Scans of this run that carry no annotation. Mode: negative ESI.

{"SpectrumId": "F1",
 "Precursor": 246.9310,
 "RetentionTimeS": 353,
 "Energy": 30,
 "mass": [59.015, 100.972, 166.939],
 "rel_int": [100, 39, 21]}

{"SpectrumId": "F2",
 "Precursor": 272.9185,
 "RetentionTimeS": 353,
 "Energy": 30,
 "mass": [59.984, 82.976, 116.928, 127.055, 188.938],
 "rel_int": [3, 4, 3, 4, 100]}

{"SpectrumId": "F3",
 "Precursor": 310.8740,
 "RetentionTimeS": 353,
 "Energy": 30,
 "mass": [59.014, 188.940, 204.909, 204.966, 228.929],
 "rel_int": [7, 100, 6, 8, 8]}

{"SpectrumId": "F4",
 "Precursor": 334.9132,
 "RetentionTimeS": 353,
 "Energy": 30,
 "mass": [162.959, 188.939, 228.931, 294.905],
 "rel_int": [2, 100, 27, 22]}

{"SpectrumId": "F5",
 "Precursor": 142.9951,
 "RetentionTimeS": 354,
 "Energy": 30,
 "mass": [59.015, 60.995],
 "rel_int": [100, 3]}

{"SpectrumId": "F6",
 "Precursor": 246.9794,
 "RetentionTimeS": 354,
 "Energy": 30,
 "mass": [59.014, 141.013],
 "rel_int": [100, 4]}

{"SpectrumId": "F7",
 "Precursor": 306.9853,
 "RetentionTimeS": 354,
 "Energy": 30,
 "mass": [59.014, 99.006, 141.016, 142.982],
 "rel_int": [100, 6, 46, 13]}

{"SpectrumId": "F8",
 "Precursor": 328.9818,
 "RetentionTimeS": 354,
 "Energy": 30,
 "mass": [59.014, 141.016, 164.979, 206.940, 246.979, 288.885],
 "rel_int": [34, 100, 5, 8, 7, 5]}

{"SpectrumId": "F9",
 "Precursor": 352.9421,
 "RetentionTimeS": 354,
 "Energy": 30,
 "mass": [188.939, 226.955, 270.946, 272.909, 294.893],
 "rel_int": [100, 2, 4, 3, 2]}

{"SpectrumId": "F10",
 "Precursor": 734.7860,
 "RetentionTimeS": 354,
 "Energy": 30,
 "mass": [612.795, 652.811, 734.782],
 "rel_int": [32, 100, 24]}

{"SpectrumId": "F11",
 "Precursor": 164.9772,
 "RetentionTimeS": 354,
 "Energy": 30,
 "mass": [59.015],
 "rel_int": [100]}

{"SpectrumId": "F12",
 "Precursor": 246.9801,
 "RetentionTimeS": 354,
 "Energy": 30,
 "mass": [59.014, 141.014],
 "rel_int": [100, 2]}

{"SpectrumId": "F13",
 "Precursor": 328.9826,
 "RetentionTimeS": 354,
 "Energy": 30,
 "mass": [59.014, 141.016, 164.978, 246.984],
 "rel_int": [53, 100, 5, 3]}

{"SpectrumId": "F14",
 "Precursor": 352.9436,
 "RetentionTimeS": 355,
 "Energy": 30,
 "mass": [188.938, 270.941],
 "rel_int": [100, 6]}

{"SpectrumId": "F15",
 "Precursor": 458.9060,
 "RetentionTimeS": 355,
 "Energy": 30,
 "mass": [188.934, 294.902, 376.904],
 "rel_int": [2, 100, 14]}

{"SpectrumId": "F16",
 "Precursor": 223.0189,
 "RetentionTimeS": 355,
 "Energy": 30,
 "mass": [59.014],
 "rel_int": [100]}

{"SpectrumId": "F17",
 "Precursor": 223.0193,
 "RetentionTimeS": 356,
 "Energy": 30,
 "mass": [59.015],
 "rel_int": [100]}

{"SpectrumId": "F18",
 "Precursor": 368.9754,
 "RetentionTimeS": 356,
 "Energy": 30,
 "mass": [59.014, 99.004, 141.015, 186.957, 204.969, 246.983],
 "rel_int": [30, 2, 12, 3, 100, 5]}

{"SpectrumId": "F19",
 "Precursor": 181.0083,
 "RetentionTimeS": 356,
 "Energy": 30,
 "mass": [59.015],
 "rel_int": [100]}

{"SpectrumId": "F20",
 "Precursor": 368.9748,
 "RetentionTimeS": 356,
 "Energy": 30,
 "mass": [59.014, 141.017, 186.955, 204.970, 246.978, 286.967],
 "rel_int": [29, 10, 4, 100, 4, 2]}

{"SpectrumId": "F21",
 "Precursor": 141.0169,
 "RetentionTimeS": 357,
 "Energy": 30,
 "mass": [59.016],
 "rel_int": [100]}

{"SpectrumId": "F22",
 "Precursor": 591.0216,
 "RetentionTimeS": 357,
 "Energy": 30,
 "mass": [141.017, 223.018, 246.980, 263.013, 305.025, 328.986, 345.012, 367.046, 387.017, 546.807, 588.845],
 "rel_int": [100, 38, 4, 12, 18, 8, 25, 2, 2, 3, 3]}

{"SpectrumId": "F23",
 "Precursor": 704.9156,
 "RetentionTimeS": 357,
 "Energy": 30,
 "mass": [141.015, 376.905, 458.910, 540.909, 622.918],
 "rel_int": [5, 6, 40, 100, 19]}

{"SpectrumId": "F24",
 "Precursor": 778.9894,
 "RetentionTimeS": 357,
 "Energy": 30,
 "mass": [141.017, 246.978, 328.982, 368.976, 410.981, 450.977, 492.990, 516.949, 532.982, 574.987, 598.935, 614.984, 696.975, 697.004],
 "rel_int": [6, 5, 11, 8, 66, 39, 27, 4, 100, 25, 6, 70, 9, 10]}

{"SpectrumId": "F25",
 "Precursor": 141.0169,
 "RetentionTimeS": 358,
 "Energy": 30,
 "mass": [59.015],
 "rel_int": [100]}

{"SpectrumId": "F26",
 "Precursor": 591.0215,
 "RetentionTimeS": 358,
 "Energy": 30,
 "mass": [59.014, 141.017, 181.010, 223.020, 263.010, 305.020, 326.994, 328.982, 345.010, 345.040, 506.813],
 "rel_int": [6, 100, 5, 47, 19, 19, 2, 9, 25, 2, 6]}

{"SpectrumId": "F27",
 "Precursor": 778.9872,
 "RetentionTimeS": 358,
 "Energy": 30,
 "mass": [141.016, 328.984, 368.975, 410.983, 450.976, 492.988, 493.013, 532.982, 574.988, 596.981, 598.953, 614.983, 615.042, 696.994],
 "rel_int": [5, 11, 15, 69, 33, 31, 6, 100, 16, 4, 7, 92, 4, 20]}

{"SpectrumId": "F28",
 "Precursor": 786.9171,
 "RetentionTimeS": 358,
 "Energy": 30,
 "mass": [141.016, 458.906, 540.906, 622.916, 704.917],
 "rel_int": [9, 12, 33, 100, 27]}

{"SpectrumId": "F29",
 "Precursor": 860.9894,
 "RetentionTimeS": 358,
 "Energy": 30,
 "mass": [141.017, 328.984, 410.982, 450.995, 492.986, 532.983, 574.987, 598.980, 614.983, 656.995, 657.019, 680.979, 696.989, 778.997],
 "rel_int": [16, 4, 17, 5, 19, 61, 23, 5, 100, 16, 8, 7, 80, 15]}

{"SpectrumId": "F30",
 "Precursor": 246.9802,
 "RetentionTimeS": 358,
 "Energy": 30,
 "mass": [59.015],
 "rel_int": [100]}

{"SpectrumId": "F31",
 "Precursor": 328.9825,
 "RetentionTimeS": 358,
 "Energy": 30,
 "mass": [59.014, 141.017, 164.976, 246.980],
 "rel_int": [64, 100, 6, 7]}

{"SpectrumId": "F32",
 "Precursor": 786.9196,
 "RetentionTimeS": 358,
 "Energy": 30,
 "mass": [59.014, 141.016, 223.022, 376.911, 458.912, 540.906, 622.913, 704.913, 704.962],
 "rel_int": [2, 23, 3, 4, 17, 51, 100, 62, 3]}

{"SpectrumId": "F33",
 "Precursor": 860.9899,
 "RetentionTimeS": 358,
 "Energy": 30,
 "mass": [141.015, 328.980, 410.977, 410.995, 450.973, 450.992, 492.990, 532.978, 574.965, 574.993, 614.988, 678.959, 696.984, 778.997],
 "rel_int": [4, 5, 9, 11, 6, 7, 16, 63, 5, 5, 100, 4, 84, 18]}

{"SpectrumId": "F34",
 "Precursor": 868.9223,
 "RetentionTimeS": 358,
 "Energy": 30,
 "mass": [141.017, 223.020, 458.893, 540.912, 622.910, 622.951, 696.981, 704.924, 704.967, 704.984, 786.902, 786.925, 787.003],
 "rel_int": [19, 3, 3, 12, 31, 3, 3, 100, 2, 2, 26, 41, 5]}

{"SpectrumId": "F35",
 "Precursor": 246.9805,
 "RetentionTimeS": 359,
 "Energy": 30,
 "mass": [59.015, 141.016],
 "rel_int": [100, 3]}

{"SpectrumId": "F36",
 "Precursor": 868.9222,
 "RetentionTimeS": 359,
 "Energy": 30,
 "mass": [59.013, 141.016, 223.022, 458.915, 540.900, 540.934, 622.916, 704.909, 704.996, 786.925, 868.929],
 "rel_int": [2, 18, 2, 7, 9, 3, 45, 100, 8, 54, 5]}

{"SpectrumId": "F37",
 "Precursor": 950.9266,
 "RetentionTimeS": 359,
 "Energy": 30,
 "mass": [141.016, 223.028, 411.002, 458.899, 540.908, 574.990, 622.895, 622.933, 704.913, 786.917, 786.982, 868.919, 870.929, 950.930],
 "rel_int": [21, 3, 3, 3, 7, 3, 12, 4, 49, 86, 4, 100, 4, 14]}

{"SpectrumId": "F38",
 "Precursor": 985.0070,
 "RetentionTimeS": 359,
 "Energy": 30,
 "mass": [141.020, 410.984, 492.986, 574.990, 656.996, 736.624, 738.999, 820.998, 903.011],
 "rel_int": [2, 4, 6, 22, 55, 3, 100, 64, 15]}

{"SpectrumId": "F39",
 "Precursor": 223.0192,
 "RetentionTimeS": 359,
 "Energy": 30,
 "mass": [59.015],
 "rel_int": [100]}

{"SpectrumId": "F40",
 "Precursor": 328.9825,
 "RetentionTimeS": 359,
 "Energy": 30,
 "mass": [59.014, 141.016, 164.977, 246.981],
 "rel_int": [64, 100, 7, 5]}

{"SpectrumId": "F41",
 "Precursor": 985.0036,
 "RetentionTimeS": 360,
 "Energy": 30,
 "mass": [141.016, 305.019, 328.980, 387.020, 410.980, 492.990, 574.990, 656.996, 739.000, 821.003, 903.006],
 "rel_int": [2, 2, 2, 2, 6, 7, 23, 73, 100, 70, 11]}

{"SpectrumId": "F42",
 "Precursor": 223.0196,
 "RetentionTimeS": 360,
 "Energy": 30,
 "mass": [59.016],
 "rel_int": [100]}

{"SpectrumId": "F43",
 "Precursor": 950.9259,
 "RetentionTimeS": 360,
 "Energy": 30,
 "mass": [59.013, 141.015, 223.019, 458.911, 540.916, 622.921, 704.920, 786.924, 868.925, 869.010, 950.925],
 "rel_int": [3, 31, 3, 3, 4, 15, 33, 100, 70, 3, 14]}

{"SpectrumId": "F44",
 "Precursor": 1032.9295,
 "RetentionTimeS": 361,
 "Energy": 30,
 "mass": [59.014, 141.017, 305.033, 622.911, 704.915, 704.945, 786.919, 786.973, 868.928, 868.966, 950.889, 950.928, 991.956, 1032.925],
 "rel_int": [3, 34, 4, 10, 8, 2, 31, 3, 74, 10, 11, 100, 3, 36]}

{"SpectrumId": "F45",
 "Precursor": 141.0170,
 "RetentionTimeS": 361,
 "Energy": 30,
 "mass": [59.015],
 "rel_int": [100]}

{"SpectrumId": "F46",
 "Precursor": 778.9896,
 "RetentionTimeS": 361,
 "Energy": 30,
 "mass": [286.971, 328.980, 328.991, 368.972, 410.985, 450.976, 492.983, 532.982, 574.987, 596.973, 598.962, 614.984, 696.981, 697.016],
 "rel_int": [3, 11, 8, 18, 71, 38, 32, 100, 12, 7, 2, 90, 12, 2]}

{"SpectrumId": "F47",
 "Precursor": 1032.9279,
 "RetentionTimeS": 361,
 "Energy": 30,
 "mass": [59.014, 141.015, 469.024, 622.906, 633.003, 704.903, 786.918, 868.918, 909.951, 950.917, 950.940, 950.981, 992.484, 1032.940],
 "rel_int": [3, 40, 3, 6, 9, 17, 32, 100, 18, 99, 45, 9, 6, 46]}

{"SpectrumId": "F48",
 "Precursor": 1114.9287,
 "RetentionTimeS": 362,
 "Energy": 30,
 "mass": [141.018, 704.918, 786.919, 868.930, 926.987, 950.871, 950.893, 950.922, 991.940, 1032.860, 1032.934, 1033.453, 1073.972, 1114.934],
 "rel_int": [15, 4, 16, 19, 9, 6, 4, 33, 6, 6, 100, 8, 10, 46]}

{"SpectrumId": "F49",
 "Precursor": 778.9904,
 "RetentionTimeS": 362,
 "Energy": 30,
 "mass": [246.983, 286.973, 328.979, 368.975, 410.985, 450.980, 492.988, 493.018, 532.980, 574.991, 614.985, 696.988],
 "rel_int": [3, 4, 13, 14, 69, 45, 28, 2, 100, 9, 70, 8]}

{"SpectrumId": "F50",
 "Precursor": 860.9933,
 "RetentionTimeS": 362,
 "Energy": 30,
 "mass": [141.017, 368.970, 410.988, 450.978, 492.984, 532.982, 574.991, 614.989, 656.994, 696.989, 778.970, 779.005],
 "rel_int": [2, 3, 15, 6, 9, 41, 15, 100, 11, 63, 6, 7]}

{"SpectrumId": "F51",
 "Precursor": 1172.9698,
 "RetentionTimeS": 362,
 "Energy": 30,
 "mass": [141.018, 762.931, 762.966, 844.972, 926.893, 926.968, 1008.935, 1008.977, 1090.874, 1090.980, 1091.061, 1091.085, 1131.936, 1172.978],
 "rel_int": [6, 3, 4, 12, 5, 54, 18, 69, 4, 100, 2, 2, 2, 60]}

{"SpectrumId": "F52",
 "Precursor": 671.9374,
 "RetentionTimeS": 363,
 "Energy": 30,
 "mass": [59.014, 141.017, 223.019, 328.986, 343.991, 410.976, 425.987, 426.005, 426.037],
 "rel_int": [23, 100, 5, 9, 21, 5, 13, 5, 7]}

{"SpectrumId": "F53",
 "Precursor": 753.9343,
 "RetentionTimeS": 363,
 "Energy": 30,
 "mass": [59.014, 141.015, 142.025, 343.991, 410.972, 410.993, 426.007, 492.977, 507.985, 590.003],
 "rel_int": [16, 100, 3, 5, 12, 4, 22, 9, 24, 6]}

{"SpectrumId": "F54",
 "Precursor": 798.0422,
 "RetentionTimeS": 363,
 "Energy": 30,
 "mass": [141.016, 142.019, 223.014, 224.021, 305.023, 306.025, 387.020, 388.022, 469.026, 470.031, 470.063, 552.032, 633.997, 798.034],
 "rel_int": [45, 8, 23, 13, 87, 55, 94, 100, 60, 44, 12, 46, 8, 9]}

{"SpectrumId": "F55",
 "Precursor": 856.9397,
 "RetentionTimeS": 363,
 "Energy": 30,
 "mass": [59.016, 141.017, 142.018, 223.017, 548.965, 630.943, 630.968, 712.950, 712.966, 734.942, 794.933],
 "rel_int": [6, 100, 5, 4, 4, 8, 9, 7, 11, 7, 7]}

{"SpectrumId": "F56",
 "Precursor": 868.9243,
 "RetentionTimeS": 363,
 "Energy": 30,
 "mass": [59.012, 141.016, 540.899, 540.940, 622.891, 622.915, 702.680, 704.916, 704.983, 786.919, 786.997, 868.926],
 "rel_int": [3, 32, 17, 4, 12, 50, 3, 100, 2, 70, 3, 13]}

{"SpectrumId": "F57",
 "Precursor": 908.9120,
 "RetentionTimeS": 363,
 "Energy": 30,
 "mass": [141.017, 556.924, 580.900, 638.938, 662.907, 682.990, 720.938, 720.962, 744.912, 786.918, 826.899, 826.924, 890.911, 908.903],
 "rel_int": [14, 15, 17, 23, 28, 14, 20, 14, 100, 11, 16, 56, 11, 11]}

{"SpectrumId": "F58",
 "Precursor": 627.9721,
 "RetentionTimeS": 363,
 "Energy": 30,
 "mass": [59.014, 141.016, 145.060, 434.940, 458.907, 516.932, 540.915, 622.910],
 "rel_int": [10, 100, 3, 6, 6, 5, 31, 68]}

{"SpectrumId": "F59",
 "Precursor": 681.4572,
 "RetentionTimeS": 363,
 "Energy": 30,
 "mass": [59.014, 141.015, 270.945, 352.938, 352.957, 434.941, 435.944, 516.949, 517.950, 565.863, 598.944, 598.968, 599.957],
 "rel_int": [4, 16, 3, 12, 6, 100, 9, 36, 18, 4, 9, 6, 2]}

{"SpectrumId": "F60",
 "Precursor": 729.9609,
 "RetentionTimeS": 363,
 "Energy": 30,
 "mass": [59.014, 141.015, 223.018, 320.034, 483.891, 564.896, 565.868, 647.909],
 "rel_int": [6, 53, 11, 14, 39, 73, 100, 45]}

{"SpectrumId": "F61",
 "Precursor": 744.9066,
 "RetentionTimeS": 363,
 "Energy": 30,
 "mass": [141.017, 434.945, 458.906, 474.934, 480.884, 498.901, 540.929, 556.944, 562.879, 580.907, 601.011, 638.946, 644.901, 662.912],
 "rel_int": [19, 19, 14, 39, 13, 37, 11, 60, 21, 100, 18, 30, 13, 63]}

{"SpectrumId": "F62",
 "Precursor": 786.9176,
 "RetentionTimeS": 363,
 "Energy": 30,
 "mass": [141.013, 458.910, 540.910, 622.911, 704.901, 704.924, 724.809],
 "rel_int": [10, 8, 43, 100, 14, 27, 3]}

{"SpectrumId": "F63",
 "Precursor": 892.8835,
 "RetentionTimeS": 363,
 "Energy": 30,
 "mass": [59.015, 141.016, 141.026, 564.867, 646.876, 728.878, 810.851, 810.894, 892.897],
 "rel_int": [2, 14, 3, 5, 26, 69, 7, 100, 15]}

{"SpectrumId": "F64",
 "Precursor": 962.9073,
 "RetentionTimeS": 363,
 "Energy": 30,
 "mass": [59.015, 141.016, 142.021, 634.982, 635.007, 798.937, 798.993],
 "rel_int": [37, 100, 14, 30, 30, 34, 85]}

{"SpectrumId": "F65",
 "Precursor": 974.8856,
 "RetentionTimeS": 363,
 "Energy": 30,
 "mass": [141.017, 728.867, 728.892, 810.843, 810.872, 810.904, 892.836, 892.879, 892.919, 912.823, 974.897],
 "rel_int": [19, 12, 28, 8, 27, 45, 6, 100, 16, 6, 18]}

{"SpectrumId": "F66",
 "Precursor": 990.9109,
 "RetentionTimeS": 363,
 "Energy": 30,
 "mass": [141.006, 141.020, 662.960, 704.913, 802.948, 826.874, 826.919, 868.896, 868.965, 884.936, 908.892, 908.926, 946.748],
 "rel_int": [4, 17, 12, 13, 9, 14, 84, 29, 10, 39, 5, 100, 25]}

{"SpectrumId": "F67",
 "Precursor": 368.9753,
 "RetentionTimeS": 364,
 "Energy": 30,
 "mass": [59.017, 141.019, 186.963, 204.971, 246.981],
 "rel_int": [20, 11, 3, 100, 7]}

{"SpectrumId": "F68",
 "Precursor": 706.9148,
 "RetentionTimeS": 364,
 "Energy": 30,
 "mass": [141.017, 416.880, 458.909, 460.887, 480.881, 498.893, 540.898, 542.931, 542.993, 579.068, 580.910, 624.890, 624.937, 625.000],
 "rel_int": [16, 9, 21, 21, 12, 84, 8, 11, 8, 8, 100, 14, 14, 22]}

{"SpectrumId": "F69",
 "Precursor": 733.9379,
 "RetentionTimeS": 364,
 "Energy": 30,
 "mass": [59.015, 141.016, 404.964, 487.972],
 "rel_int": [27, 100, 10, 11]}

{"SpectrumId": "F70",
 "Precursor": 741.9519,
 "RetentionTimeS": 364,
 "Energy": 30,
 "mass": [141.017, 246.982, 368.968, 410.978, 410.995, 411.989, 450.970, 493.984, 515.966, 533.992, 597.948, 597.960, 615.969, 679.955],
 "rel_int": [49, 29, 38, 50, 77, 59, 28, 48, 63, 100, 30, 38, 33, 56]}

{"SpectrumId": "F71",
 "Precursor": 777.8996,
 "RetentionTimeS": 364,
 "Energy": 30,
 "mass": [141.018, 516.947],
 "rel_int": [100, 17]}

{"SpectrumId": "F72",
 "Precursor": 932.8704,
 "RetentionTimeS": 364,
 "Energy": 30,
 "mass": [141.017, 686.867, 768.857, 768.890, 810.917, 826.940, 850.846, 850.881, 850.920],
 "rel_int": [65, 100, 20, 40, 68, 55, 97, 83, 28]}

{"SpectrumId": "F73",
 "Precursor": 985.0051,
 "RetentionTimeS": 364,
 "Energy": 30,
 "mass": [141.019, 656.965, 657.013, 738.981, 739.012, 820.978, 821.010, 903.008],
 "rel_int": [50, 14, 38, 100, 20, 21, 53, 88]}

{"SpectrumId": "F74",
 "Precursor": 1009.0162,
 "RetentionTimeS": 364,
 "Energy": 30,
 "mass": [141.016, 762.967, 844.932, 844.958, 926.939, 926.986],
 "rel_int": [10, 100, 17, 84, 26, 44]}

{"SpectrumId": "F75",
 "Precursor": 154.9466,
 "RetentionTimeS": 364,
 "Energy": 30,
 "mass": [59.015, 76.971, 136.936],
 "rel_int": [100, 6, 13]}

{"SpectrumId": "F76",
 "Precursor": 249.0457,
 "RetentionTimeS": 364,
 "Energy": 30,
 "mass": [59.014, 167.047],
 "rel_int": [100, 9]}

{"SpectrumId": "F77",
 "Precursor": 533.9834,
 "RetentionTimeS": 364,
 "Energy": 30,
 "mass": [141.016, 204.968, 227.062, 246.978, 246.987, 247.983, 286.963, 286.985, 287.980, 328.988, 329.977, 351.966, 407.942, 516.957],
 "rel_int": [58, 17, 18, 53, 31, 81, 13, 53, 53, 100, 43, 59, 16, 27]}

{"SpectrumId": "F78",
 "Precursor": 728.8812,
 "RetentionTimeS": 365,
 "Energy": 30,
 "mass": [141.015, 400.864, 482.872, 564.795, 564.866, 564.905, 646.867, 646.915],
 "rel_int": [3, 6, 79, 13, 100, 25, 68, 6]}

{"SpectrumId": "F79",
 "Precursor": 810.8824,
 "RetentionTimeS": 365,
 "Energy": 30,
 "mass": [59.010, 141.016, 564.848, 564.877, 646.848, 646.872, 646.894, 726.581, 728.853, 728.886, 728.925],
 "rel_int": [10, 11, 22, 93, 24, 64, 100, 42, 8, 51, 8]}

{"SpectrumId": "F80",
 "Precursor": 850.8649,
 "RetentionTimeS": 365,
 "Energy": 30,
 "mass": [141.018, 604.878, 662.913, 686.877, 744.905, 768.842, 768.874],
 "rel_int": [9, 65, 20, 41, 27, 11, 100]}

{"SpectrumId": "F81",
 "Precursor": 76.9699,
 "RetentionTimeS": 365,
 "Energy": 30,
 "mass": [59.968, 76.969],
 "rel_int": [100, 30]}

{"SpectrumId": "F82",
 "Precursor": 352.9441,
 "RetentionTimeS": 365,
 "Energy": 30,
 "mass": [188.938, 270.941],
 "rel_int": [100, 4]}

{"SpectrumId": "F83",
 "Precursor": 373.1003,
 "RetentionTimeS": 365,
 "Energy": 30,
 "mass": [59.016, 65.994, 99.006, 112.040, 141.013, 145.063, 188.937, 203.030, 204.968, 233.047, 246.049, 294.898, 319.083],
 "rel_int": [2, 20, 3, 22, 11, 4, 27, 9, 4, 14, 14, 26, 100]}

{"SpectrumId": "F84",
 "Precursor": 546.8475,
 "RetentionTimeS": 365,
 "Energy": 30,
 "mass": [400.867, 440.867, 440.885, 467.902, 506.782, 506.833, 506.855, 506.866, 546.848],
 "rel_int": [71, 3, 9, 4, 4, 100, 14, 30, 9]}

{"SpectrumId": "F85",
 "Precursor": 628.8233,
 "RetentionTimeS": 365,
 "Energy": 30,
 "mass": [400.910, 440.869, 484.936, 506.821, 506.853, 522.848, 522.864, 546.820],
 "rel_int": [3, 15, 6, 8, 5, 10, 10, 100]}

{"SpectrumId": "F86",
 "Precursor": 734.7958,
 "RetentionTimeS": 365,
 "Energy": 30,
 "mass": [444.983, 612.787, 612.830, 652.765, 652.807, 734.795],
 "rel_int": [7, 33, 9, 36, 96, 100]}

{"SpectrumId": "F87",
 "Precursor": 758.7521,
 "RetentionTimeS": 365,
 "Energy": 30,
 "mass": [665.836, 718.771],
 "rel_int": [12, 100]}

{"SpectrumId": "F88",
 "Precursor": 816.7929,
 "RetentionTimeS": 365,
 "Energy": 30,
 "mass": [59.011, 141.023, 506.832, 652.764, 672.889, 734.788],
 "rel_int": [7, 5, 21, 24, 12, 100]}

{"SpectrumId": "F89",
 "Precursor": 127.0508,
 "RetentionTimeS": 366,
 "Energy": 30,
 "mass": [45.001],
 "rel_int": [100]}

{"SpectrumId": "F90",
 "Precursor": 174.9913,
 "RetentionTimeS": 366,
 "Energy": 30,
 "mass": [59.015, 138.934],
 "rel_int": [100, 50]}

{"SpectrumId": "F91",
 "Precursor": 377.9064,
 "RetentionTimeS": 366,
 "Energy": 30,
 "mass": [59.013, 189.951, 293.911, 294.902, 295.922],
 "rel_int": [29, 43, 21, 53, 100]}

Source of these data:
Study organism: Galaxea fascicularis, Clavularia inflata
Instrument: ABI Sciex 6600 TripleTOF
Study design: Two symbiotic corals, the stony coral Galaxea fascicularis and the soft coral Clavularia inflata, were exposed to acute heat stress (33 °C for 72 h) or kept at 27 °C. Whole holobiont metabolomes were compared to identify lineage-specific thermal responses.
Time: 72 h
Treatment: control (27 °C)
Material: whole coral holobiont
Method: HILIC, negative mode
Run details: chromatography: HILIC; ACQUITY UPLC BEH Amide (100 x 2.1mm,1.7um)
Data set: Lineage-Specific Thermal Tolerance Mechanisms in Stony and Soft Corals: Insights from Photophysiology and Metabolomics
